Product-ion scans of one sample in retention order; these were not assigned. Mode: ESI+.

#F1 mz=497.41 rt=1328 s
145.121 169
159.148 261
187.059 204
199.163 94
246.125 139
264.904 105
271.101 125
273.297 90
289.129 111
301.257 102
313.314 202
329.229 190
340.956 144
379.324 300
383.429 426
429.523 171
452.875 96
455.458 194
461.484 140
469.166 342
479.307 999
480.362 683

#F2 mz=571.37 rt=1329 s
155.082 55
185.067 34
197.209 34
199.205 49
243.066 38
261.305 38
311.157 82
313.268 98
315.186 109
317.279 90
325.373 51
389.091 33
479.436 96
495.427 39
497.436 999
511.536 50
515.417 274
553.657 40

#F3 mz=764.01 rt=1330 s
335.182 31
573.427 999
574.525 142
583.429 48
727.225 55
744.419 222
745.193 926

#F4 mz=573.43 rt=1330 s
159.096 161
173.055 230
175.139 212
177.086 173
203.150 165
237.143 128
239.124 238
243.205 210
245.228 189
261.215 544
262.141 268
263.254 385
299.208 220
311.260 216
313.159 389
317.247 999
318.377 148
319.289 337
471.498 183
481.348 144
499.457 799
500.309 295

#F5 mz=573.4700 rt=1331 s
159.099 155
161.134 242
173.048 552
175.121 160
189.117 145
199.136 152
237.155 153
239.226 254
243.113 427
261.261 728
263.216 605
299.272 198
311.235 159
313.316 150
317.167 926
318.170 574
319.259 593
480.471 183
498.463 634
499.519 999
500.521 391
555.161 250

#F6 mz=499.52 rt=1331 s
143.040 275
154.905 300
173.103 221
198.178 221
214.268 264
239.291 227
247.210 376
291.286 208
313.242 228
317.289 592
343.313 597
349.420 267
357.350 450
387.327 454
390.202 309
402.240 356
415.506 609
462.653 206
471.130 364
480.316 840
481.502 848
482.434 999

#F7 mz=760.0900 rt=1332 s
415.044 69
569.587 48
570.666 360
571.415 999
617.442 45
725.251 62
740.975 97
742.055 319
743.153 601

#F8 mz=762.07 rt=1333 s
415.124 61
571.389 839
572.387 989
725.168 50
726.218 48
742.016 84
743.040 999
744.099 535

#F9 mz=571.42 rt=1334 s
159.109 153
161.082 153
171.093 91
173.176 262
185.039 102
187.074 163
201.149 106
237.164 105
243.176 170
261.217 304
275.243 91
299.188 122
311.273 189
313.305 97
315.293 110
317.198 859
318.152 112
479.534 204
497.410 999
498.393 267
515.366 205
516.367 121

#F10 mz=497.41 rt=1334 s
158.936 126
169.063 191
186.984 356
213.121 165
237.134 101
283.196 100
285.198 115
287.274 98
297.342 110
315.300 220
325.367 193
327.300 120
329.324 116
338.899 131
413.265 109
455.493 334
461.534 244
469.421 361
470.438 110
479.435 999
480.110 195
480.727 178

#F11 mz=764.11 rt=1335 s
335.171 55
415.068 35
573.378 924
574.441 759
583.398 61
591.283 39
727.323 56
728.401 37
744.244 157
745.065 999
746.169 362

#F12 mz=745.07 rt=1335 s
572.935 115
573.538 999
727.230 132

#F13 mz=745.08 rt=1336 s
311.157 54
317.283 31
335.318 43
415.136 46
551.503 40
571.406 999
572.407 931
573.520 342
589.463 31
667.291 65
725.198 122
726.214 170
727.259 34

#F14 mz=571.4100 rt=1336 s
171.219 35
237.112 114
242.271 35
243.187 36
262.314 41
311.316 128
315.263 187
316.235 62
317.299 186
318.237 66
451.741 32
468.339 34
479.500 179
480.512 104
488.375 36
497.427 999
498.513 758
511.368 53
512.503 38
515.412 411
516.562 356
554.579 64

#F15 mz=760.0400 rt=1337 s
415.252 35
569.476 34
571.281 999
725.174 46
741.092 49
741.928 74
742.547 114
743.207 370

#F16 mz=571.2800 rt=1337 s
168.923 142
173.106 173
174.861 50
186.937 40
188.924 120
237.256 100
243.250 83
261.299 420
299.226 61
311.170 186
313.241 47
315.246 76
317.382 178
333.261 73
335.401 43
403.278 53
443.495 142
479.451 59
497.385 999
511.307 137
515.571 300
553.560 47

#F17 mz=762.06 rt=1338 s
415.054 40
571.413 936
572.431 394
725.233 34
742.217 130
743.085 999
744.109 197

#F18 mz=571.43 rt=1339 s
159.105 184
161.144 193
169.008 106
171.067 109
172.998 275
175.041 187
183.017 91
187.046 95
199.212 121
201.092 129
237.098 149
243.145 171
261.189 401
299.297 131
311.248 235
315.272 126
317.260 886
318.205 108
479.451 301
497.372 999
498.488 243
515.469 172

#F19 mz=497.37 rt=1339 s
157.183 185
159.194 269
195.123 241
200.227 132
201.121 180
215.051 139
235.100 144
242.022 154
259.020 262
273.186 210
285.328 290
287.171 154
330.294 500
339.391 230
353.268 235
357.359 152
374.396 205
379.361 184
413.651 285
469.475 148
479.301 958
480.292 999

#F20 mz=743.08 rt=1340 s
489.348 51
549.500 82
569.428 92
571.336 999
600.479 173
601.452 118
725.248 86

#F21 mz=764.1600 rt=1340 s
335.336 35
415.113 34
572.807 90
573.530 723
574.443 999
583.447 36
727.267 41
728.293 51
744.481 221
745.164 629
746.153 619

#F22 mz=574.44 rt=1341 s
161.084 149
189.067 127
213.102 160
221.088 138
239.159 171
240.207 172
245.158 230
261.101 463
262.243 203
263.306 445
299.368 145
311.363 258
313.336 340
314.295 248
317.341 999
318.310 214
319.148 219
320.381 116
498.900 136
499.536 420
500.607 338
518.243 114

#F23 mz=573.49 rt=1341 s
161.094 226
173.146 208
175.083 213
237.192 163
239.236 212
243.184 159
245.279 192
261.236 496
262.210 134
263.129 473
299.229 227
300.121 141
317.321 767
318.230 488
319.238 563
335.187 130
480.369 187
481.384 127
498.422 489
499.450 999
500.508 244
517.491 194

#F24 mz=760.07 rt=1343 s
569.703 89
570.542 378
571.389 999
587.409 62
588.459 53
617.487 56
681.323 32
725.423 45
741.017 120
742.223 233
743.164 490

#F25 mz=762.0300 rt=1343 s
415.101 44
571.442 894
572.410 789
725.365 43
726.303 39
742.276 177
743.134 999
744.161 375

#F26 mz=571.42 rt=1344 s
159.079 74
161.064 167
171.097 122
173.059 249
175.147 160
185.164 134
187.153 174
199.162 111
201.216 94
237.175 141
243.124 143
259.173 72
261.128 418
275.275 92
299.212 122
311.326 175
315.247 80
317.248 830
479.455 217
497.425 999
498.478 231
515.425 275

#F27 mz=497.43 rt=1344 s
158.974 128
173.179 159
201.092 166
273.336 217
285.194 114
287.320 231
313.224 130
327.382 255
330.216 440
333.367 311
337.304 321
353.355 146
369.274 103
371.357 276
391.356 103
402.374 142
427.336 289
469.385 845
470.144 185
478.586 321
479.402 999
480.457 585

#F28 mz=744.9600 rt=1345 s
335.164 38
415.210 35
489.097 36
549.401 32
551.507 33
571.376 999
572.416 445
573.510 187
667.208 51
725.208 136
726.232 81

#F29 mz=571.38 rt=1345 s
168.887 38
173.104 60
237.289 79
243.241 57
261.164 46
275.039 51
279.243 32
305.810 44
311.330 282
313.323 262
315.272 340
316.277 37
317.266 133
318.168 32
472.474 36
488.400 44
497.405 999
498.481 471
511.313 143
512.531 55
515.394 543
516.413 121

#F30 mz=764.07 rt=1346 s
335.213 37
415.162 34
573.432 900
574.449 846
583.488 44
727.188 49
728.373 46
744.123 79
745.069 999
746.109 440

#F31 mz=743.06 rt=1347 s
311.374 59
335.365 38
487.333 31
489.211 40
549.455 103
569.373 106
570.692 126
571.459 999
579.518 33
589.422 32
600.485 425
601.532 181
602.591 70
724.564 95
725.350 55

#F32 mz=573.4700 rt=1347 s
159.112 196
173.144 369
175.105 399
177.163 277
187.083 334
237.169 212
239.121 334
243.236 205
261.284 413
262.234 304
263.225 537
299.221 273
311.206 228
317.200 999
318.228 431
319.282 509
480.228 249
498.431 740
499.438 928
500.439 202
516.340 184
517.514 200

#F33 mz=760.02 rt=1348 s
280.934 31
415.380 42
430.996 38
485.448 65
504.242 32
569.440 229
570.425 265
571.465 999
587.316 144
588.323 73
617.417 119
619.442 89
681.183 44
714.411 34
725.349 63
740.263 38
741.075 393
742.585 471
743.324 258

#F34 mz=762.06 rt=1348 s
415.055 44
571.403 870
572.422 550
741.991 88
743.033 999
744.152 286

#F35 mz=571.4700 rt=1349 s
159.117 153
161.162 135
171.119 124
173.169 293
175.169 179
185.135 126
187.012 135
189.168 101
199.107 142
213.071 97
237.173 110
243.260 162
261.239 390
299.272 207
311.280 246
317.260 996
318.249 148
479.329 249
497.423 999
498.519 302
515.418 176
553.373 192

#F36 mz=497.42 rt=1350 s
145.034 371
159.092 999
173.070 294
209.016 222
251.195 369
269.180 228
316.154 122
328.987 109
339.145 190
351.341 267
367.284 275
385.306 220
386.693 206
399.344 175
415.381 473
442.467 113
451.758 242
455.750 675
462.469 409
468.286 190
469.658 134
479.462 859

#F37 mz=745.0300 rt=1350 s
311.370 54
549.505 51
550.834 30
551.633 55
571.408 999
572.434 615
573.535 306
602.424 34
603.429 31
667.187 69
699.448 32
725.289 88
726.233 88
727.202 45

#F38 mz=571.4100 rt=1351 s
187.087 32
237.258 78
241.156 37
243.266 50
259.327 36
261.153 73
277.078 33
299.156 33
311.271 197
313.273 148
315.221 212
317.309 268
318.283 46
461.476 38
479.358 135
497.414 999
498.489 445
511.465 144
512.477 64
515.487 285
516.500 64
553.493 43

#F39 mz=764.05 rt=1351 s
335.269 70
415.200 35
573.393 999
574.507 457
583.484 78
591.399 63
727.262 43
728.233 37
743.744 40
744.455 207
745.118 878
746.102 245

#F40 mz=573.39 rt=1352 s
159.014 172
163.123 120
173.070 165
187.106 116
199.076 105
237.083 91
239.271 258
245.205 111
261.304 269
263.261 455
299.081 102
311.336 121
317.249 999
318.321 198
319.331 189
333.302 105
481.403 171
498.759 105
499.508 516
500.411 344
513.575 120
517.475 159

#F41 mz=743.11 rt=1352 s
314.135 31
489.261 39
549.494 115
552.811 37
553.636 57
569.411 167
570.530 97
571.393 999
589.424 46
600.374 481
601.495 307
602.556 83
682.192 35
724.000 63
725.140 122
741.445 85

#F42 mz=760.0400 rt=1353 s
282.077 54
415.173 49
483.354 40
503.489 46
504.503 40
547.511 42
569.393 240
570.333 159
571.461 999
587.423 224
589.623 42
617.490 163
619.361 168
683.816 45
699.382 47
713.107 50
715.473 39
728.339 73
740.438 111
741.301 301
742.676 330
743.345 197

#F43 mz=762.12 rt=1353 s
415.137 56
571.435 634
572.445 999
726.207 47
742.206 91
743.074 814
744.225 542

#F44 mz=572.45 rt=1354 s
173.123 122
187.116 85
199.130 75
211.028 76
223.283 103
238.054 74
243.116 82
261.174 199
262.256 142
312.088 261
313.241 81
315.387 164
316.212 103
317.286 509
318.210 114
480.429 108
497.441 999
498.559 879
511.462 77
512.383 138
515.429 376
516.449 87

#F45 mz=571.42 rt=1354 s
159.139 126
161.115 97
173.102 255
175.092 139
185.169 109
187.160 221
201.117 91
211.153 94
237.180 114
243.217 197
261.280 443
299.256 107
311.351 137
315.186 98
317.257 798
318.292 98
333.078 107
371.261 91
479.522 192
497.406 999
498.493 318
515.422 222

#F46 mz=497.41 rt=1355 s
159.095 125
173.018 152
287.205 190
299.297 72
311.253 137
315.260 227
317.339 105
325.326 194
327.373 182
341.273 73
358.244 114
371.337 222
397.273 84
409.363 111
437.447 67
441.369 252
451.332 80
454.283 207
461.731 76
469.442 211
479.413 999
480.392 142

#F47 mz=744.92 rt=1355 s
311.356 43
335.310 55
415.172 33
549.381 32
551.487 47
571.402 999
572.393 421
573.513 153
589.556 33
602.552 37
667.204 59
725.180 137
726.256 66

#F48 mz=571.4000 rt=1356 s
169.072 46
173.224 92
237.245 41
259.164 50
261.247 55
311.332 275
313.240 203
315.267 224
316.278 50
317.270 265
367.283 52
380.819 39
413.411 37
479.569 196
480.427 47
497.440 999
498.440 364
511.448 247
512.513 73
515.388 547
516.498 171
553.417 97

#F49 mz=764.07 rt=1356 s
335.237 136
565.374 41
573.402 818
574.380 999
583.369 164
584.488 88
591.536 57
727.218 55
728.176 49
744.301 135
745.096 800
746.060 548

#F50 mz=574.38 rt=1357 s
173.095 137
175.065 348
187.145 200
189.047 187
199.241 170
200.981 144
242.923 196
245.127 163
249.051 154
261.314 290
263.226 389
299.271 169
311.354 278
313.220 419
314.310 168
317.178 999
318.349 218
319.281 283
320.312 213
481.487 196
499.510 837
500.308 202

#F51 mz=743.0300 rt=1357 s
311.284 49
313.279 44
335.232 43
415.183 38
496.523 34
524.456 44
549.506 74
569.465 120
570.646 90
571.422 999
600.416 881
601.469 392
602.550 117
695.520 35
723.630 59
724.389 69
725.377 165
726.822 42

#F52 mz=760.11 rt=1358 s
281.116 75
359.251 77
485.470 99
503.735 56
547.345 67
569.521 55
570.414 228
571.556 999
587.363 444
588.549 62
589.597 68
616.788 114
617.518 204
619.494 176
639.790 88
687.822 65
704.249 61
717.391 83
737.392 66
741.234 271
742.196 184
743.267 522

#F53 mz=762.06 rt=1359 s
415.100 42
571.418 899
572.416 999
725.205 52
726.260 46
741.920 74
743.023 992
744.110 642

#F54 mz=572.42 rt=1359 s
171.112 90
173.088 68
185.133 118
187.104 150
237.163 129
261.229 100
299.310 73
311.262 304
312.289 84
313.349 77
315.088 102
316.154 77
317.337 577
318.269 145
410.191 62
479.396 123
480.233 78
497.474 999
498.500 413
511.499 97
512.461 127
515.480 329

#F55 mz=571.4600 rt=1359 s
159.047 135
161.087 143
173.129 278
187.138 200
189.145 95
200.944 152
237.161 100
243.214 130
261.239 357
275.169 95
277.219 79
299.186 166
311.323 212
315.242 106
317.194 961
318.288 181
333.366 93
479.426 203
497.475 999
498.496 280
515.386 290
553.437 152

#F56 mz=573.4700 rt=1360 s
159.125 189
173.140 342
175.134 308
187.161 268
189.082 202
237.216 209
239.197 233
245.256 250
261.221 302
262.242 205
263.212 634
299.221 174
311.293 212
313.282 253
317.227 999
318.226 498
319.317 505
481.521 268
498.419 637
499.497 853
500.482 372
517.452 174

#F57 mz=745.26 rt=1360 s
311.307 33
335.259 35
353.214 39
471.509 47
489.329 58
549.461 59
550.371 49
551.491 150
571.483 767
572.460 999
573.475 751
581.436 36
590.075 36
602.570 101
603.629 79
604.366 53
667.100 147
668.395 35
714.344 47
725.603 44
726.264 206
727.195 122

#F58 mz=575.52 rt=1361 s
173.129 222
175.162 427
177.182 266
189.163 194
239.155 339
243.230 138
245.307 397
249.224 219
261.205 139
263.149 787
264.211 333
313.241 234
314.249 151
317.180 271
318.181 310
319.304 999
320.230 315
500.420 799
501.367 214
518.353 178
557.112 175
559.332 320

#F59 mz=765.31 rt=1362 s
571.430 35
573.470 48
574.657 160
575.455 999
591.466 32
592.525 45
593.461 432
594.509 78
729.352 40
745.540 38
746.329 182
747.110 509

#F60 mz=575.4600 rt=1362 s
161.185 158
163.092 216
177.129 129
189.179 93
195.099 109
207.215 87
213.039 143
221.197 97
239.112 427
245.132 350
262.070 142
263.243 999
297.238 115
301.283 90
312.027 97
313.166 797
314.224 133
315.178 119
318.309 102
500.423 187
501.526 596
519.548 125

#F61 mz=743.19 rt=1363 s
489.321 30
549.413 108
553.647 32
569.419 66
570.430 56
571.424 999
572.568 48
599.472 93
600.484 617
601.535 448
602.497 139
725.261 159

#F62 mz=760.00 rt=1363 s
415.093 171
503.241 167
505.196 167
568.771 175
569.653 322
570.587 419
571.539 999
587.530 658
589.560 187
617.507 640
619.512 515
639.855 145
655.478 261
687.331 133
715.640 161
717.060 337
725.487 208
727.211 135
740.252 265
741.160 615
742.165 540
743.138 642

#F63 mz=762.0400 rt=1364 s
415.139 37
561.357 95
562.505 52
571.407 916
572.439 731
589.469 34
621.512 32
726.240 51
742.054 68
743.017 999
744.126 386

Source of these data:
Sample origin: Picocystis sp.
Instrument: LTQ XL
Preparation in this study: Total lipid extracts of phytoplankton cultures analysed by LC-MS on an LTQ XL in positive ion mode.
This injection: extract: total lipid extract; strain: SENEW1; method: LTQ XL, positive mode
Dataset: Eukaryotic marine phytoplankton cultures total lipid extracts positive mode
